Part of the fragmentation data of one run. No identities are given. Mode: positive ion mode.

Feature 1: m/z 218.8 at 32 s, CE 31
top:
201.0
low:
218.8

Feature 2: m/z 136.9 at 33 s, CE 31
top:
118.0
mid:
93.1 95.2 108.0 109.1 117.3 119.1
low:
81.1 100.0 128.3

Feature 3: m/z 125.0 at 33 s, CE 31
top:
115.1
mid:
85.1 97.2 98.1 103.2 107.1 115.8
low:
57.0 81.1 82.2 84.5 95.5 108.1

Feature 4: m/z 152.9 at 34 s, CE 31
top:
135.0 143.7
mid:
95.1 107.0 108.1 109.1 121.0 124.1 125.2 134.0 136.2
low:
84.2 93.2 97.2 110.1 111.2 129.2

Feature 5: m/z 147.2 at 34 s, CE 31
top:
130.1
mid:
129.3

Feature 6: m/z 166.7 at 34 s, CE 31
top:
149.1
high:
120.1 121.1 136.6 139.1 148.0 157.7
mid:
123.2 125.1 135.0 138.1
low:
60.2 107.1 109.1 112.1 122.2 147.2 167.1

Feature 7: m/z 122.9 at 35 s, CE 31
top:
81.1
high:
95.2
mid:
57.0 79.1 94.1 99.9 105.2 123.1
low:
67.2 74.3 82.0 103.3 104.2 107.3

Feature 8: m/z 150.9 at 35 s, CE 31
top:
133.0
high:
107.2
mid:
109.2 123.2 132.2
low:
122.0 127.2 134.0

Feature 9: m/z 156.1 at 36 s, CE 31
top:
110.1

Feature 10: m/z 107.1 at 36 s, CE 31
top:
89.0
high:
107.0
mid:
88.1
low:
79.3 90.4

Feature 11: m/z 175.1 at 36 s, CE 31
top:
157.1 158.1
high:
60.1 116.1 130.1
low:
70.2

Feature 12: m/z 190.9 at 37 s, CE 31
top:
122.9

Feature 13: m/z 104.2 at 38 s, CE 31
top:
60.2
high:
104.1
low:
58.1

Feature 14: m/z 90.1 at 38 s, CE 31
top:
72.1

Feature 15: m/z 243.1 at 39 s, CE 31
top:
104.2

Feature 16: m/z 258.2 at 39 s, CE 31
top:
104.2

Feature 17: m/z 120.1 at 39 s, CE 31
top:
74.1 102.1

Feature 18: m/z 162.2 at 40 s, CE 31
top:
60.1 103.0
high:
102.1
low:
85.1

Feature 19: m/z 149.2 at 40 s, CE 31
top:
130.0
mid:
102.2 131.1

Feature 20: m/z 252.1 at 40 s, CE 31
top:
234.1

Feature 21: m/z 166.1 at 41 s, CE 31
top:
75.1 149.1
high:
74.1
low:
56.2 131.0 148.0

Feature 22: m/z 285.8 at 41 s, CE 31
top:
268.0
low:
90.1

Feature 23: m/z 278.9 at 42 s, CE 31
top:
261.0
low:
221.3

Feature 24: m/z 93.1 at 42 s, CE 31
top:
75.2
low:
57.1

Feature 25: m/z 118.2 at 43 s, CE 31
top:
60.1 100.1
high:
59.1 87.1
mid:
72.1 101.2 118.2
low:
61.2

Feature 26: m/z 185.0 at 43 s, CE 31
top:
93.2

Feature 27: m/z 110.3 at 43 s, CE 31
top:
93.0
mid:
83.1
low:
82.2 101.2

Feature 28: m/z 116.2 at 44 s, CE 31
top:
70.1

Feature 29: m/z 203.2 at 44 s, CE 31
top:
158.1
high:
88.1 116.1
low:
70.1 115.2 133.2 159.2 172.1

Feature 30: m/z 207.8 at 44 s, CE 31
top:
88.2
high:
190.1
mid:
133.0 162.2 164.2 189.1
low:
70.2 103.1 134.2 151.1 159.1 179.2 180.0

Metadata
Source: Rattus norvegicus
Instrument: Thermo Q Exactive Orbitrap
Method: positive mode, reversed phase C18-PFP
Material: brain tissue
Sample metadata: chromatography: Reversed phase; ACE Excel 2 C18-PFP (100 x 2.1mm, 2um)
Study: Cocaine administration and withdrawal
